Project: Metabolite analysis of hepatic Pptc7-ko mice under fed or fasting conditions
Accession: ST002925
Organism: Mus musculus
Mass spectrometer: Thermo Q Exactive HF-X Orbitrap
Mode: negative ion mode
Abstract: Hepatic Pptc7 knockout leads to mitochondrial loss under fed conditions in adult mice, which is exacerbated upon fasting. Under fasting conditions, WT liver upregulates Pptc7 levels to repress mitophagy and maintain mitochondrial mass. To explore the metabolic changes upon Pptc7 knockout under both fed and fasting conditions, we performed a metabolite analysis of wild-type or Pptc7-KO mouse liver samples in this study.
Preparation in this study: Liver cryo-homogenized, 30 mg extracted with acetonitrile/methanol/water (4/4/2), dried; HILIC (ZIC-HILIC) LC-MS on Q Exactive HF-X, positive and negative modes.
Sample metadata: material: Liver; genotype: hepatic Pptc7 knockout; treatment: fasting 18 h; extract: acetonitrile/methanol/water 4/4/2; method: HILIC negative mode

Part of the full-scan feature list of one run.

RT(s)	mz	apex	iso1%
322	206.0663	1.3e6	-
322	116.9275	3.0e6	-
322	135.9700	2.5e6	-
322	167.0164	1.3e6	-
323	516.2815	1.8e6	-
324	166.0539	7.0e5	-
327	167.0164	1.1e6	-
327	119.9750	2.9e6	-
327	135.9700	2.3e6	-
327	165.8786	1.9e6	-
327	102.9713	8.6e5	-
327	166.1579	8.0e5	-
327	166.0568	7.6e5	-
328	79.9562	1.3e6	-
328	315.1743	7.8e5	14
329	116.0243	1.9e6	-
330	93.0084	1.4e6	-
331	91.0291	1.0e6	-
331	130.0863	5.6e5	-
333	135.9700	2.4e6	-
333	85.0032	1.9e6	-
333	134.0462	1.2e6	-
334	71.0127	1.7e6	-
334	165.8786	1.5e6	-
334	79.9563	1.1e6	-
334	166.1536	1.1e6	-
334	165.9762	5.7e5	-
335	111.0077	2.6e6	-
336	79.9563	8.9e5	-
337	91.0291	9.9e5	-
339	116.9275	2.8e6	-
339	85.0033	2.1e6	-
342	140.9853	5.6e5	-
343	135.9700	2.5e6	-
343	167.0164	5.8e5	-
345	513.5304	6.2e5	-
346	73.0284	1.1e6	-
346	135.9700	2.5e6	-
346	244.8967	1.2e6	-
347	365.2328	5.9e5	-
